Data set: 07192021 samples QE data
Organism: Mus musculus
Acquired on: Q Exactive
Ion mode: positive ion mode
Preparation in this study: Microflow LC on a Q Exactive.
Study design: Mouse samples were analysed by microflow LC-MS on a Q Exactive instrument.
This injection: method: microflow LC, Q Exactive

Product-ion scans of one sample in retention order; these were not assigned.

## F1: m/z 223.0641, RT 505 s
strong (>30%): 223.0638 199.9968 176.9808
medium (5-30%): 209.0109 194.9916 181.9862 177.0549 158.9713 149.0235 140.9617
weak (<5%): 207.0321 190.2403 189.0390 151.0053 135.1168 101.0514 93.0702 91.0571 83.0856 82.8893 73.0470

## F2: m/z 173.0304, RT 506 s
strong (>30%): 150.0143 132.0037 122.0193
medium (5-30%): 99.0034
weak (<5%): 173.0303 145.0354 104.0088

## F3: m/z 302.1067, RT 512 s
strong (>30%): 297.1012 279.0906
medium (5-30%): 112.0995
weak (<5%): 253.1135 230.0305 162.8953 89.9660 57.0705

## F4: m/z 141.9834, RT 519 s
strong (>30%): 118.9674
medium (5-30%): 100.9890 100.9573 100.0764 60.0451 59.9310
weak (<5%): 114.0549 112.9410 110.0604 96.0815

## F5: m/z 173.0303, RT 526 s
strong (>30%): 150.0143 132.0037 122.0194
medium (5-30%): 99.0034
weak (<5%): 173.0302 104.0088

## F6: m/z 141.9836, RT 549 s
strong (>30%): 118.9675
medium (5-30%): 124.0751 101.0257 100.9569 96.0890 60.0451 59.9308
weak (<5%): 68.0505 55.0549

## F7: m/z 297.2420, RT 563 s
strong (>30%): 297.2410 95.0856
medium (5-30%): 279.2317 261.2202 238.2259 149.1327 137.1330 135.1173 123.1169 121.1015 109.1013 97.1012 93.0702 83.0857 81.0699 71.0860 69.0703 67.0546 57.0704
weak (<5%): 243.2121 220.2147 85.1012

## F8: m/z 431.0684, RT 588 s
strong (>30%): 344.9771 91.0575 73.0471
medium (5-30%): 415.0380 114.0738
weak (<5%): 408.1571 345.0170 326.9681 285.2434 169.0265 111.0447 95.0860 93.0366 75.0268 71.0862

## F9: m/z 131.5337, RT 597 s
strong (>30%): 115.9642 97.0096 88.0044
medium (5-30%): 113.9638 111.0203
weak (<5%): 116.9723 106.0148 99.0139 87.0041 78.9990

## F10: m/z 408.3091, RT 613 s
strong (>30%): 250.1781 94.0265 81.0188
medium (5-30%): 266.1729 248.1621 236.1626 221.1754 206.1521 192.1360 178.1204 164.1050 150.0892 136.0734 122.0576 108.0421
weak (<5%): 362.3048 220.1678 137.0812 123.0655 95.0340

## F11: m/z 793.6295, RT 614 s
strong (>30%): 250.1783 221.1757 81.0188
medium (5-30%): 362.3027 266.1731 236.1624 220.1672 206.1521 192.1363 178.1205 164.1049 150.0895 122.0577 108.0420 94.0267
weak (<5%): 637.3335 469.4609 413.9739 406.2955 248.1623 191.0729 136.0730

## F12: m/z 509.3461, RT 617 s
strong (>30%): 509.3450
medium (5-30%): 197.0781 109.1018 91.8877
weak (<5%): 302.8049 301.7072 209.2318 172.8677 91.8928 83.0854 57.0704 55.0068

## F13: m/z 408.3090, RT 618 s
strong (>30%): 250.1782 94.0265 81.0188
medium (5-30%): 266.1732 248.1624 236.1621 222.1128 221.1755 206.1519 192.1363 178.1205 164.1050 150.0892 136.0735 122.0579 108.0422
weak (<5%): 362.3034 220.1676 206.1159 194.1178 137.0812 95.0343

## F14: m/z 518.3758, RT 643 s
strong (>30%): 473.3186 417.2556 361.1932 305.1306
medium (5-30%): 249.0666
weak (<5%): 140.8474 57.0706

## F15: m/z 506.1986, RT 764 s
strong (>30%): 460.1673 442.1567 260.1073
medium (5-30%): 465.1725 437.1504 428.3230 424.1429 302.1538 301.0011 274.1237 261.1156 246.0927 232.0752 222.0544 219.0687 218.0598 217.0534 205.0522 203.0369 191.0367 178.0720 116.9721

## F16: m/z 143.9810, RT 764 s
strong (>30%): 88.0233 79.0182
medium (5-30%): 120.9650 100.0331 91.0281 80.0162 70.0130 56.9654
weak (<5%): 143.9811 102.9545 89.0214 82.0223 80.0208 71.0112

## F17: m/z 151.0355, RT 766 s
strong (>30%): 128.0194 113.9638 87.0042
medium (5-30%): 131.9744 112.9669 110.0202 110.0088 105.0034 100.0244 99.0137 98.0137 96.0094 82.0140 77.9990
weak (<5%): 151.0355 146.0299 130.9775 123.0407 118.0351 89.0083 68.9825

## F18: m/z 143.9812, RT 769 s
strong (>30%): 88.0233 79.0181 70.0129
medium (5-30%): 91.0280 80.0161 56.9653
weak (<5%): 120.9650 100.0334 89.0213 82.0228 71.0109 61.0077

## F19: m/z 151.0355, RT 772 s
strong (>30%): 128.0194 113.9638 100.0245 87.0042
medium (5-30%): 151.0357 146.0301 131.9744 118.0353 112.9669 110.0201 110.0089 105.0034 99.0138 98.0137 96.0094 82.0141 77.9989
weak (<5%): 130.9775 123.0805 72.9375 68.9825 68.9432

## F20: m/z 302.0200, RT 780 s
strong (>30%): 237.9089 112.0997
medium (5-30%): 302.0209 229.9991 224.8987 219.8985 217.0279 212.0255 162.0089 130.9666 70.0655 66.8960

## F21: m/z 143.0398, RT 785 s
strong (>30%): 79.0181 70.0129
medium (5-30%): 88.0232 61.0077 56.9653
weak (<5%): 120.0236

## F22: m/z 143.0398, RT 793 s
strong (>30%): 79.0181 70.0129
medium (5-30%): 88.0233 56.9653
weak (<5%): 120.0237 61.0077

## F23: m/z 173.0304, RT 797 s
strong (>30%): 150.0144 132.0038 122.0194
medium (5-30%): 99.0034
weak (<5%): 173.0306 149.9407 131.9299 104.0087

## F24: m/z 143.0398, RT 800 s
strong (>30%): 88.0233 79.0181 70.0129
medium (5-30%): 120.0237 56.9653
weak (<5%): 61.0077

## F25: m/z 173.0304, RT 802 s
strong (>30%): 150.0145 132.0038 122.0194
medium (5-30%): 99.0034
weak (<5%): 149.9407 131.9300 104.0088

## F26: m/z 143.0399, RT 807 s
strong (>30%): 88.0233 79.0181 70.0130
medium (5-30%): 120.0238 56.9653
weak (<5%): 102.0131 61.0077

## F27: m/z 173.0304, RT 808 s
strong (>30%): 150.0144 132.0038 122.0194
medium (5-30%): 99.0034
weak (<5%): 149.9805 149.9407 131.9300 104.0087

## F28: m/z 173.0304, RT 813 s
strong (>30%): 150.0144 132.0038 122.0194
medium (5-30%): 99.0034
weak (<5%): 149.9811 149.9408 131.9300 104.0087

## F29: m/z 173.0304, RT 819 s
strong (>30%): 150.0144 132.0038 122.0194
medium (5-30%): 149.9406 99.0034
weak (<5%): 149.9812 148.9773 131.9301 130.9665 113.9639 104.0088

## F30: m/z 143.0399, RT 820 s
strong (>30%): 88.0233 79.0182
medium (5-30%): 120.0238 70.0130 56.9654
weak (<5%): 102.0132 97.0078

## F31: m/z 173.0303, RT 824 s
strong (>30%): 150.0144 132.0037 122.0194
medium (5-30%): 149.9408 99.0034
weak (<5%): 149.9792 131.9300 113.9640 104.0086

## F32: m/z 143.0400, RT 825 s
strong (>30%): 88.0233 79.0182
medium (5-30%): 120.0238 70.0130 56.9654
weak (<5%): 102.0132 97.0077

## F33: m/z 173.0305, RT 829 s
strong (>30%): 150.0144 132.0038 122.0194
medium (5-30%): 149.9408 99.0034
weak (<5%): 131.9301 104.0088

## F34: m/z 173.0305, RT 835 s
strong (>30%): 150.0145 132.0038 122.0194
medium (5-30%): 149.9408 99.0034
weak (<5%): 149.9798 131.9301 104.0088

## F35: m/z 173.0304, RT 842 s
strong (>30%): 150.0144 132.0038 122.0194
medium (5-30%): 149.9406 99.0034
weak (<5%): 149.9812 131.9299 113.9639 104.0087 97.0077
